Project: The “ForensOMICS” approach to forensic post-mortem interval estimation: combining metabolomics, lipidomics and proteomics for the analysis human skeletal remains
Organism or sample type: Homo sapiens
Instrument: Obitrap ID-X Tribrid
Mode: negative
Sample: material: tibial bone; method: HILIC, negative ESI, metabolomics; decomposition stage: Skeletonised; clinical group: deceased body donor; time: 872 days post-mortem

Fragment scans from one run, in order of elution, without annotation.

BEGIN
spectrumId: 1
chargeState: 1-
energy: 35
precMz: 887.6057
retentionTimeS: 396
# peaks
[773.615, 32] | [768.154, 5] | [758.250, 6] | [534.460, 8] | [467.069, 6] | [283.735, 4]
[139.006, 5] | [112.985, 100]
END

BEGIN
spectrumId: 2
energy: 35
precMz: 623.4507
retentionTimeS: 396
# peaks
[381.311, 100] | [337.321, 27] | [241.216, 10] | [131.082, 16]
END

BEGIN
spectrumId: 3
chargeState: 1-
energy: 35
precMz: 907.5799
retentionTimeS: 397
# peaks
[760.179, 23] | [453.903, 31] | [406.920, 25] | [327.199, 25] | [186.775, 23] | [167.831, 17]
[158.974, 96] | [151.155, 19] | [117.954, 16] | [115.920, 44] | [111.049, 17] | [100.933, 100]
[94.071, 18]
END

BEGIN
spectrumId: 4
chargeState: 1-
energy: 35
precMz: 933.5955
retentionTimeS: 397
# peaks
[931.074, 5] | [874.986, 5] | [839.538, 7] | [627.676, 6] | [603.054, 5] | [502.280, 4]
[470.315, 4] | [392.069, 4] | [342.277, 5] | [229.152, 4] | [208.151, 4] | [180.134, 4]
[158.975, 100] | [115.920, 54] | [100.933, 65]
END

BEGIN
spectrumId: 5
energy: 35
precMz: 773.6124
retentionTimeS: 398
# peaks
[773.612, 6] | [727.479, 13] | [713.557, 100] | [595.383, 16] | [594.379, 5] | [534.460, 4]
[463.287, 6] | [462.285, 6] | [168.042, 15]
END

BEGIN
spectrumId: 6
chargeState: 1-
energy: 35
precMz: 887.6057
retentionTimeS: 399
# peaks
[887.611, 17] | [773.616, 25] | [745.038, 11] | [525.367, 12] | [382.664, 12] | [367.234, 12]
[304.146, 11] | [148.948, 9] | [123.056, 7] | [122.117, 7] | [113.875, 7] | [112.985, 100]
[107.879, 6] | [104.866, 8] | [100.933, 7] | [94.960, 5]
END

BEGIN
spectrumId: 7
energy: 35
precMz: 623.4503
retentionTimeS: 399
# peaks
[381.311, 100] | [337.321, 26] | [241.216, 12] | [232.294, 4] | [131.082, 16]
END

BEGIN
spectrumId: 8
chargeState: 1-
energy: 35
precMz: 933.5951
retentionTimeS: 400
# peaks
[701.715, 11] | [447.046, 12] | [285.302, 9] | [250.284, 9] | [244.863, 10] | [211.828, 10]
[207.867, 8] | [182.027, 9] | [181.189, 9] | [158.975, 100] | [156.040, 8] | [117.132, 7]
[115.920, 51] | [100.933, 86] | [99.925, 6]
END

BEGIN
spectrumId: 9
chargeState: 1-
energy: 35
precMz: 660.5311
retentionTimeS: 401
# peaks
[660.528, 100] | [614.393, 37] | [589.136, 5] | [482.297, 22] | [481.297, 12] | [480.295, 9]
[464.287, 5] | [448.316, 97] | [388.295, 5] | [377.239, 6] | [316.937, 5] | [253.217, 11]
[241.216, 8] | [222.087, 61] | [180.077, 97] | [156.974, 5] | [140.011, 6] | [138.067, 50]
END

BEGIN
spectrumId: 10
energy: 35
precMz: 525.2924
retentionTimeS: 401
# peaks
[525.293, 100] | [434.214, 8] | [357.985, 10] | [277.716, 7] | [253.018, 8] | [200.128, 9]
[141.095, 6] | [128.956, 6]
END

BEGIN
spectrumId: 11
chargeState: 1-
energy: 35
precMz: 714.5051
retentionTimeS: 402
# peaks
[714.511, 86] | [281.249, 45] | [253.218, 100]
END

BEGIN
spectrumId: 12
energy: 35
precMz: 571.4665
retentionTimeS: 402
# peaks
[525.331, 100] | [431.911, 72] | [391.233, 89] | [373.179, 73] | [269.024, 65] | [156.202, 59]
[147.025, 60] | [120.061, 68] | [103.886, 63] | [92.108, 70]
END

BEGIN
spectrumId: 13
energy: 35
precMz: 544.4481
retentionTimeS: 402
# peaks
[508.524, 8] | [503.353, 9] | [498.306, 100] | [480.296, 86] | [439.986, 7] | [375.239, 15]
[356.840, 7] | [248.153, 7] | [225.008, 7] | [206.858, 9]
END

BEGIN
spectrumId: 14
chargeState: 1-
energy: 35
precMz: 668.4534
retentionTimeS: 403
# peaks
[660.358, 8] | [639.625, 7] | [326.239, 7] | [194.858, 7] | [193.225, 7] | [158.975, 100]
[151.853, 7] | [116.024, 7] | [115.920, 48] | [115.851, 7] | [112.985, 19] | [100.933, 83]
END

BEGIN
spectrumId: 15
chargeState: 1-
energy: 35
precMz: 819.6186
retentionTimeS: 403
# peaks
[773.612, 100] | [564.471, 15] | [534.461, 36] | [516.451, 34] | [425.274, 6] | [186.123, 5]
[168.113, 8] | [130.086, 5]
END

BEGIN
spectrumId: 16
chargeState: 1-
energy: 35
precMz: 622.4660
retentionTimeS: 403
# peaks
[576.466, 12] | [249.119, 8] | [222.762, 8] | [112.985, 100]
END

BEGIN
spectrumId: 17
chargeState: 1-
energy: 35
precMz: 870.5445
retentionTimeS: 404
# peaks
[724.173, 68] | [711.186, 75] | [647.406, 67] | [627.367, 66] | [616.456, 71] | [353.020, 67]
[314.265, 66] | [298.702, 77] | [244.036, 73] | [132.884, 51] | [112.985, 100] | [112.896, 45]
[107.950, 41]
END

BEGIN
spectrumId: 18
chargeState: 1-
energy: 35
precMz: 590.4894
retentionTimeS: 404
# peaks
[525.921, 37] | [506.719, 40] | [419.787, 40] | [399.662, 33] | [394.378, 34] | [286.973, 31]
[277.145, 52] | [125.907, 35] | [85.872, 31] | [84.009, 100]
END

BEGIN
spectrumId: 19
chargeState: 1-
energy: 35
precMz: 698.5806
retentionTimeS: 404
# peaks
[698.580, 23] | [662.542, 41] | [660.535, 98] | [625.269, 9] | [573.856, 11] | [448.319, 41]
[258.855, 10] | [230.788, 11] | [222.089, 66] | [180.078, 100] | [163.819, 9] | [138.067, 30]
[133.902, 9] | [107.885, 10] | [104.906, 9]
END

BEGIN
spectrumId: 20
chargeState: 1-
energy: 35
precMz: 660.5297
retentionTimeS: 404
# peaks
[660.530, 82] | [614.393, 33] | [482.297, 34] | [481.298, 12] | [480.295, 9] | [448.317, 82]
[434.300, 6] | [430.306, 6] | [388.295, 6] | [253.216, 17] | [222.087, 57] | [180.077, 100]
[138.067, 41]
END

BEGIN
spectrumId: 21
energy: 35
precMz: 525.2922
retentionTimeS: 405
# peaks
[525.294, 100] | [475.387, 16] | [374.310, 14] | [340.348, 15] | [149.098, 15] | [92.052, 14]
[78.002, 18]
END

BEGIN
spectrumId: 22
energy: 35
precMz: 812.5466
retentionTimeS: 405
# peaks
[778.678, 37] | [774.615, 100] | [698.457, 44] | [445.010, 28] | [366.833, 26] | [236.729, 26]
[204.073, 29] | [174.785, 22] | [153.905, 23] | [128.928, 18] | [125.088, 18] | [112.985, 43]
[108.037, 14] | [96.960, 33] | [91.951, 14]
END

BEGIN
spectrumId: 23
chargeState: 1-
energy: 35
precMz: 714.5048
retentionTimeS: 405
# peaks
[714.511, 79] | [281.249, 52] | [253.218, 100] | [158.976, 8] | [100.934, 6]
END

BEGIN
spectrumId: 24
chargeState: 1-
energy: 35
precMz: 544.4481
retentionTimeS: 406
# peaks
[544.445, 21] | [498.306, 100] | [480.296, 93] | [437.250, 11] | [404.815, 11] | [269.981, 8]
[264.861, 8] | [149.821, 8] | [120.024, 7] | [89.871, 7]
END

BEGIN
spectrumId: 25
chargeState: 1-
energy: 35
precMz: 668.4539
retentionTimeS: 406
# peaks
[158.975, 100] | [115.920, 39] | [112.985, 31] | [100.933, 76]
END

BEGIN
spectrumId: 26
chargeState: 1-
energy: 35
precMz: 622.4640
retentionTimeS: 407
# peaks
[193.881, 5] | [140.879, 6] | [112.985, 100] | [100.003, 6]
END

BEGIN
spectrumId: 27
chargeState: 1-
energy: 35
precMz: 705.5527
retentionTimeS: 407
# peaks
[705.558, 100] | [140.012, 31]
END

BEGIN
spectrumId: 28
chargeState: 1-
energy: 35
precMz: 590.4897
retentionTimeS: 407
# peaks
[590.490, 100] | [357.397, 7] | [243.289, 5] | [236.943, 6] | [88.082, 6] | [80.916, 9]
END

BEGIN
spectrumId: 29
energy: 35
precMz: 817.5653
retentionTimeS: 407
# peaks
[791.198, 21] | [689.559, 56] | [619.550, 21] | [545.492, 22] | [445.737, 21] | [373.856, 21]
[330.345, 21] | [312.244, 20] | [215.899, 22] | [210.190, 21] | [202.794, 18] | [159.982, 17]
[123.888, 16] | [112.985, 100] | [87.908, 10]
END

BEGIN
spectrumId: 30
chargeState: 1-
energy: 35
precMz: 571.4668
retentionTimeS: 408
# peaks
[525.328, 81] | [393.233, 100] | [392.233, 49] | [206.915, 36] | [187.077, 46] | [82.941, 48]
END

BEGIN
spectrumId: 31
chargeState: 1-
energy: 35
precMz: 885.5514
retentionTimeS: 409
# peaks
[689.554, 47] | [676.743, 47] | [471.719, 39] | [342.111, 34] | [191.043, 30] | [186.977, 33]
[181.021, 28] | [168.925, 30] | [128.990, 24] | [112.985, 100] | [106.968, 19] | [93.089, 21]
END

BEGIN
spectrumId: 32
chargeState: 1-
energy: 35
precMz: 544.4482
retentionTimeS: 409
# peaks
[544.446, 13] | [498.306, 100] | [480.296, 77] | [462.285, 16] | [392.260, 6] | [375.238, 12]
[244.927, 7] | [180.081, 8] | [148.965, 5] | [102.984, 5] | [92.866, 6]
END

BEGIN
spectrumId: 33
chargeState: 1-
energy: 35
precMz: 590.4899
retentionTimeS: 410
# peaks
[590.491, 100] | [342.300, 13] | [272.125, 10] | [226.024, 8] | [131.927, 8]
END

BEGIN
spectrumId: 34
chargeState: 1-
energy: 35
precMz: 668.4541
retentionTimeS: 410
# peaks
[488.738, 15] | [347.791, 13] | [158.975, 82] | [115.920, 48] | [112.985, 100] | [100.933, 58]
[82.059, 14]
END

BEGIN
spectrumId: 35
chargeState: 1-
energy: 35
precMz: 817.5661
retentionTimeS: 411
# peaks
[715.565, 16] | [689.557, 61] | [620.526, 17] | [536.464, 22] | [438.262, 18] | [393.122, 15]
[384.171, 16] | [382.812, 16] | [304.973, 13] | [294.939, 14] | [243.054, 13] | [194.234, 16]
[170.035, 17] | [129.031, 13] | [114.100, 10] | [112.985, 100] | [112.864, 10] | [103.847, 11]
END

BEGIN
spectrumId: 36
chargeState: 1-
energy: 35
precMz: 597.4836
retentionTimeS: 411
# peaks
[552.494, 100] | [350.822, 21] | [310.274, 29] | [217.224, 19] | [163.087, 17]
END

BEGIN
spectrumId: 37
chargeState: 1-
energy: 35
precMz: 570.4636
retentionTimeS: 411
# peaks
[526.339, 89] | [507.007, 64] | [480.295, 100] | [341.368, 49] | [311.805, 53] | [289.265, 50]
[289.247, 52] | [281.742, 58] | [265.185, 61] | [220.886, 69] | [206.007, 58] | [204.806, 51]
[162.899, 49] | [160.050, 50] | [151.045, 52]
END

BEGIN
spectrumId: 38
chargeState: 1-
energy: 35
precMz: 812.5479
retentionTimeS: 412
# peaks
[784.115, 82] | [602.347, 90] | [567.741, 86] | [496.949, 92] | [189.098, 83] | [185.821, 75]
[112.985, 100] | [111.071, 52] | [108.022, 47] | [91.912, 41]
END

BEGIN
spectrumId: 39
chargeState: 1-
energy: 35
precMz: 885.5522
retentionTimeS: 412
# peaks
[659.060, 80] | [633.371, 89] | [367.071, 77] | [279.953, 86] | [240.806, 73] | [180.972, 76]
[172.213, 67] | [140.915, 61] | [127.064, 59] | [121.899, 57] | [119.065, 51] | [112.985, 100]
[109.103, 40] | [99.096, 38]
END

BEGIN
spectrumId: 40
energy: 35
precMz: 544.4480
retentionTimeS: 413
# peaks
[498.307, 100] | [480.296, 54] | [471.953, 6] | [462.284, 5] | [424.461, 5] | [184.042, 7]
[104.856, 5]
END

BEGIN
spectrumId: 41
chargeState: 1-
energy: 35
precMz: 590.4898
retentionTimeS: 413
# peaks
[590.489, 100] | [533.370, 36] | [462.994, 38] | [273.828, 36] | [195.894, 45] | [97.016, 34]
[94.113, 34] | [91.008, 40] | [89.039, 32]
END

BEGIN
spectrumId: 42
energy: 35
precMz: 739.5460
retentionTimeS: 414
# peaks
[721.577, 61] | [689.558, 97] | [559.192, 45] | [550.074, 45] | [454.688, 41] | [328.653, 44]
[294.262, 48] | [293.174, 100] | [292.299, 44] | [236.104, 54] | [221.154, 74] | [209.085, 47]
[162.826, 36] | [155.954, 35] | [137.028, 33] | [122.017, 27] | [105.948, 31] | [101.900, 25]
END

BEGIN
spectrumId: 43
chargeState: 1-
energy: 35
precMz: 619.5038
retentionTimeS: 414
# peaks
[573.350, 100] | [483.297, 79] | [458.990, 47] | [236.177, 35] | [174.831, 34] | [84.009, 38]
END

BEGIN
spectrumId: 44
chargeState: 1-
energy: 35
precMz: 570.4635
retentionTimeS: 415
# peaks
[530.864, 15] | [524.333, 77] | [436.404, 13] | [396.130, 13] | [392.235, 100] | [391.233, 52]
[214.128, 13] | [201.220, 13] | [151.053, 15] | [84.865, 11] | [76.027, 13]
END

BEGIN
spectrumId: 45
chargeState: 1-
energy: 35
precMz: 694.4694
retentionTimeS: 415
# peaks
[630.518, 10] | [554.136, 9] | [430.311, 10] | [376.172, 9] | [359.445, 9] | [230.793, 10]
[192.840, 11] | [188.235, 9] | [158.975, 95] | [139.006, 14] | [115.920, 48] | [112.098, 8]
[100.933, 100] | [87.932, 9] | [83.969, 10]
END

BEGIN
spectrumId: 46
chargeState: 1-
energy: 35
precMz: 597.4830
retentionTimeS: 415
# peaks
[552.496, 100] | [548.940, 21] | [448.863, 17] | [403.975, 17] | [310.272, 22] | [223.039, 17]
[178.930, 19] | [170.058, 18]
END

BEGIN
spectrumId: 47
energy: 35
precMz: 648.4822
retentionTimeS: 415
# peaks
[612.391, 30] | [602.482, 19] | [480.296, 33] | [394.662, 11] | [292.819, 12] | [241.216, 100]
[184.178, 11] | [112.985, 51] | [84.894, 12]
END

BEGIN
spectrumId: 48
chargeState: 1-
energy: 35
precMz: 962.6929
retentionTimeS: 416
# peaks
[962.692, 100] | [917.670, 2] | [706.454, 21] | [663.448, 2] | [661.434, 2] | [629.225, 1]
[626.515, 1] | [323.888, 1] | [312.780, 1] | [181.932, 1] | [140.149, 1] | [106.969, 2]
[106.965, 2] | [96.959, 2]
END

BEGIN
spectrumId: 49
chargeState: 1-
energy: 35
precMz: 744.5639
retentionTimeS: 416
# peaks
[744.567, 100] | [738.557, 11] | [698.557, 30] | [676.488, 50] | [540.421, 10] | [450.841, 10]
[396.970, 9] | [393.255, 8] | [376.224, 20] | [375.041, 9] | [361.665, 9] | [353.230, 9]
[268.699, 8] | [255.232, 25] | [241.216, 56] | [142.847, 7] | [100.933, 7] | [98.098, 5]
END

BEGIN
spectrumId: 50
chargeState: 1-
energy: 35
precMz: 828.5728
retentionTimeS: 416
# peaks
[769.555, 100] | [701.557, 29] | [666.187, 26] | [632.690, 21] | [456.547, 21] | [402.313, 25]
[293.298, 20] | [282.018, 21] | [279.231, 36] | [215.914, 21] | [212.782, 19] | [174.952, 20]
[129.044, 15] | [123.033, 15] | [112.985, 62]
END

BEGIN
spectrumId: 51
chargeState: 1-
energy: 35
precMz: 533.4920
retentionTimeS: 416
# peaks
[498.091, 26] | [489.361, 34] | [433.789, 25] | [359.217, 21] | [272.218, 28] | [158.975, 25]
[146.958, 25] | [95.072, 24] | [94.924, 21] | [89.024, 100] | [71.001, 23]
END

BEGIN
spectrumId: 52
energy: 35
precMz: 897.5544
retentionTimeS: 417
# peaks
[857.225, 47] | [761.414, 57] | [706.791, 43] | [701.555, 45] | [628.141, 46] | [247.834, 42]
[176.013, 37] | [115.068, 26] | [112.985, 100] | [102.903, 24]
END

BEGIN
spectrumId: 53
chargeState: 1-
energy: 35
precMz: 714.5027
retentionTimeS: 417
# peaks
[714.511, 100] | [674.932, 7] | [629.942, 6] | [589.378, 6] | [423.786, 5] | [381.020, 5]
[281.249, 35] | [279.234, 62] | [255.233, 24] | [253.218, 60] | [208.082, 6] | [158.976, 76]
[115.921, 38] | [100.934, 54] | [96.882, 5] | [81.047, 5]
END

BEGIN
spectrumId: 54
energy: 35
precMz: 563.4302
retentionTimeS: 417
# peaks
[563.429, 100] | [524.678, 32] | [496.592, 30] | [471.426, 30] | [296.230, 43] | [295.227, 41]
[257.012, 31] | [174.956, 32] | [158.975, 36] | [139.076, 90] | [100.933, 44] | [93.116, 26]
[78.022, 25]
END

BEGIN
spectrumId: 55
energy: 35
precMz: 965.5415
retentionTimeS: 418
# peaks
[837.583, 88] | [756.412, 95] | [677.355, 88] | [581.188, 100] | [507.414, 91] | [408.490, 95]
END

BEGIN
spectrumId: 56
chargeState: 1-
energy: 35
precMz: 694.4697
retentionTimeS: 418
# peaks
[648.535, 37] | [648.338, 41] | [495.030, 30] | [462.720, 27] | [403.774, 26] | [338.777, 30]
[183.227, 29] | [169.842, 25] | [158.975, 51] | [139.006, 32] | [115.920, 43] | [100.933, 100]
END

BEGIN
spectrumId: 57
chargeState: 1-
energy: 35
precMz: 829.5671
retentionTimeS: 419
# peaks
[769.556, 67] | [701.557, 62] | [398.745, 28] | [380.417, 26] | [282.250, 32] | [281.247, 40]
[280.235, 27] | [118.977, 17] | [112.985, 100] | [98.918, 16] | [94.994, 14] | [92.917, 13]
END

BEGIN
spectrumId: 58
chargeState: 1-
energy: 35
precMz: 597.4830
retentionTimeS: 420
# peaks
[552.498, 100] | [522.486, 22] | [479.461, 12] | [310.274, 14] | [151.890, 12] | [123.007, 10]
[88.874, 10]
END

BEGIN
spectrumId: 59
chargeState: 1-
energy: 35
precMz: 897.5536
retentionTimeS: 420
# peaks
[810.892, 44] | [650.800, 41] | [501.469, 40] | [457.459, 41] | [348.878, 43] | [339.775, 38]
[255.856, 33] | [189.866, 38] | [181.903, 30] | [179.004, 34] | [126.157, 28] | [112.985, 100]
[111.982, 24] | [97.934, 22]
END

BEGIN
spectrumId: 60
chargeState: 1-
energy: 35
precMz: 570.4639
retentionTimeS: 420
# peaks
[524.332, 70] | [480.296, 41] | [447.071, 14] | [392.235, 100] | [391.233, 47] | [336.120, 14]
[215.107, 13] | [162.030, 13] | [122.070, 13] | [111.078, 13]
END

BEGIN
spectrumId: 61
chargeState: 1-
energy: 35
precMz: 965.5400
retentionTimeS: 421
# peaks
[610.606, 100] | [388.220, 97] | [337.870, 91] | [230.806, 88] | [185.095, 76] | [120.876, 61]
END

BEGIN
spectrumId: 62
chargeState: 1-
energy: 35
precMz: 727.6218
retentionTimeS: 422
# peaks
[727.624, 13] | [447.386, 100] | [446.378, 34] | [432.363, 8] | [179.107, 4] | [150.069, 9]
[112.986, 8] | [100.934, 6]
END

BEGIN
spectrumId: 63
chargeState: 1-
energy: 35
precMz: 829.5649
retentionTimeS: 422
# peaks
[769.553, 54] | [761.562, 44] | [624.248, 35] | [395.326, 100] | [374.324, 34] | [298.886, 28]
[138.119, 21] | [130.942, 22] | [119.112, 20] | [112.985, 51] | [94.117, 21]
END

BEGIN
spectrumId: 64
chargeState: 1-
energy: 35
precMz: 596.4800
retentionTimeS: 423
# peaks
[535.146, 89] | [281.858, 100] | [143.186, 89] | [116.920, 97] | [97.919, 98]
END

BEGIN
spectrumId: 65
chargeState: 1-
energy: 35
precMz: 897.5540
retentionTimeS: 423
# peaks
[719.371, 100] | [693.576, 97] | [618.478, 88] | [601.268, 90] | [562.714, 73] | [405.715, 76]
[193.003, 67] | [169.134, 57] | [169.068, 58] | [144.843, 52] | [120.971, 47] | [104.908, 55]
[96.098, 48] | [95.938, 45]
END

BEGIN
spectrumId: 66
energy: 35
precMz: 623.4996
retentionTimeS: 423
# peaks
[577.501, 71] | [539.301, 46] | [517.523, 45] | [508.127, 44] | [402.838, 52] | [367.294, 100]
[315.848, 40] | [152.822, 50] | [151.005, 40]
END

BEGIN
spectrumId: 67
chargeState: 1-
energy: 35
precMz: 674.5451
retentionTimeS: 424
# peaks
[674.547, 84] | [448.317, 90] | [430.307, 7] | [388.296, 8] | [222.088, 68] | [180.077, 100]
[138.067, 45] | [112.985, 5]
END

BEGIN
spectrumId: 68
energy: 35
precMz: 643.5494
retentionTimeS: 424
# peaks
[597.526, 29] | [597.369, 100] | [556.096, 18] | [507.319, 64] | [506.319, 19] | [465.272, 55]
[463.271, 19] | [421.797, 17] | [211.074, 17] | [146.894, 15] | [83.989, 17]
END

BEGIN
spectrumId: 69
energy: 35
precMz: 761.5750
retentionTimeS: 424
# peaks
[761.564, 7] | [701.558, 100] | [693.577, 14] | [568.749, 4] | [395.326, 23] | [351.334, 5]
[297.242, 7] | [265.061, 4] | [168.042, 12]
END

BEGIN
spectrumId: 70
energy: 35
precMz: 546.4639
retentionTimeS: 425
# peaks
[500.308, 100] | [365.229, 28] | [323.710, 32] | [115.930, 26] | [106.870, 30]
END

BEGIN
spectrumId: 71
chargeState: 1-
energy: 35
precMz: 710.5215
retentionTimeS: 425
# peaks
[674.551, 100] | [448.319, 35] | [430.307, 6] | [222.089, 51] | [180.078, 68] | [138.068, 17]
END

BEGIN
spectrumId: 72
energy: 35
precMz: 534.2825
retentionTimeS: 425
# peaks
[443.861, 88] | [367.855, 78] | [365.126, 90] | [361.038, 100] | [360.104, 76] | [253.217, 93]
[186.174, 92] | [157.162, 71] | [114.929, 95] | [102.978, 76] | [93.052, 83]
END

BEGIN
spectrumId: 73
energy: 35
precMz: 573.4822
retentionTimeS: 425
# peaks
[448.817, 93] | [337.867, 98] | [306.024, 100] | [243.944, 96] | [213.271, 92] | [153.835, 88]
[150.072, 80] | [79.959, 80]
END

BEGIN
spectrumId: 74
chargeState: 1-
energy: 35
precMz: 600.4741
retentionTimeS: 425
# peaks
[600.474, 16] | [564.498, 14] | [554.513, 62] | [554.368, 7] | [480.295, 7] | [342.300, 100]
[310.274, 16] | [294.279, 14] | [239.237, 14] | [163.075, 7] | [84.045, 19]
END
